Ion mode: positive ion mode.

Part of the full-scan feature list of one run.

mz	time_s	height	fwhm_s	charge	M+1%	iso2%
113.967	16	4.1e1	18	-	-	-
146.166	41	4.0e1	4	-	-	-
110.002	43	7.6e2	5	-	-	-
223.992	43	4.0e2	4	-	-	-
182.965	43	2.7e2	4	-	-	-
112.009	43	2.6e2	5	1	5	-
213.919	43	2.3e2	4	1	24	-
669.847	43	1.5e2	4	-	-	-
671.844	43	1.5e2	3	-	-	-
413.889	43	1.4e2	4	-	-	-
638.889	43	1.4e2	3	-	-	-
670.843	43	1.4e2	3	-	-	-
639.887	43	1.4e2	4	-	-	-
225.989	43	1.4e2	4	-	-	-
641.883	43	1.4e2	3	-	-	-
128.022	43	1.3e2	5	-	-	-
114.990	43	1.1e2	4	-	-	-
672.833	43	1.1e2	3	1	67	38
184.965	43	1.0e2	4	-	-	-
183.968	43	9.4e1	4	-	-	-
299.907	43	8.7e1	5	-	-	-
383.935	43	8.3e1	3	-	-	-
202.975	43	7.8e1	4	-	-	-
270.953	43	5.5e1	2	-	-	-
524.912	43	5.4e1	3	-	-	-
702.799	43	5.1e1	3	-	-	-
269.955	43	4.9e1	2	-	-	-
296.945	43	4.6e1	3	-	-	-
140.963	43	2.9e2	4	-	-	-
111.011	43	2.6e2	4	-	-	-
224.992	43	1.3e2	4	-	-	-
255.948	43	8.5e1	4	-	-	-
231.929	43	7.7e1	3	-	-	-
415.885	43	7.7e1	3	-	-	-
100.028	43	4.8e1	5	-	-	-
441.882	43	4.7e1	3	-	-	-
527.876	43	4.2e1	4	-	-	-
151.038	44	1.2e2	5	-	-	-
112.968	44	9.2e1	4	-	-	-
268.951	44	7.8e1	4	-	-	-
662.738	46	9.3e1	3	-	-	-
830.664	46	9.1e1	3	-	-	-
914.629	46	8.5e1	3	-	-	-
982.601	46	6.9e1	2	-	-	-
206.886	47	1.5e3	3	-	-	-
426.828	47	1.9e2	3	-	-	-
276.875	47	1.6e2	4	-	-	-
594.752	47	1.3e2	3	-	-	-
678.719	47	1.3e2	3	-	-	-
512.789	47	1.2e2	3	-	-	-
494.813	47	9.4e1	3	-	-	-
680.715	47	8.2e1	4	-	-	-
360.840	47	6.6e1	2	-	-	-
410.856	47	4.7e1	2	-	-	-
122.924	47	9.2e2	4	-	-	-
274.877	47	6.6e2	4	-	-	-
526.762	47	5.2e2	4	-	-	-
442.801	47	4.2e2	2	-	-	-
544.736	47	2.8e2	5	-	-	-
528.759	47	2.4e2	3	-	-	-
190.915	47	2.4e2	3	-	-	-
610.729	47	1.7e2	3	-	-	-
374.815	47	1.1e2	3	-	-	-
746.709	47	8.0e1	3	-	-	-
764.670	47	7.6e1	4	-	-	-
1116.500	47	6.6e1	2	-	-	-
448.756	47	6.5e1	3	-	-	-
1090.512	47	5.7e1	2	-	-	-
1018.550	47	5.0e1	3	-	-	-
290.849	48	2.5e3	3	-	-	-
292.852	48	8.5e2	3	-	-	-
542.737	48	6.1e2	3	-	-	-
458.774	48	5.4e2	3	-	-	-
208.888	48	4.6e2	3	-	-	-
616.684	48	1.0e2	2	-	-	-
846.635	48	9.7e1	3	-	-	-
696.686	48	9.5e1	2	-	-	-
208.976	49	7.0e2	2	-	-	-
212.851	49	2.1e2	3	-	-	-
171.018	49	2.5e2	2	-	-	-
222.035	49	2.3e2	2	-	-	-
105.112	49	8.7e1	2	-	-	-
134.049	50	6.0e1	4	-	-	-
104.105	50	4.3e2	4	-	-	-
184.075	50	1.8e2	2	-	-	-
310.831	50	8.6e1	3	-	-	-
148.059	51	5.4e2	3	1	9	-
130.050	51	3.6e2	4	-	-	-
104.072	51	1.1e2	2	-	-	-
102.055	51	1.0e2	3	-	-	-
177.067	51	5.0e1	4	-	-	-
147.078	52	2.4e2	4	-	-	-
215.021	52	1.2e2	4	-	-	-
203.057	52	6.3e1	5	-	-	-
159.052	53	6.8e1	3	-	-	-
455.121	54	3.4e2	3	1	20	-
439.147	54	5.4e1	3	-	-	-
293.066	55	4.3e2	3	-	-	-
263.019	55	3.9e2	7	-	-	-
247.048	56	1.3e2	9	-	-	-
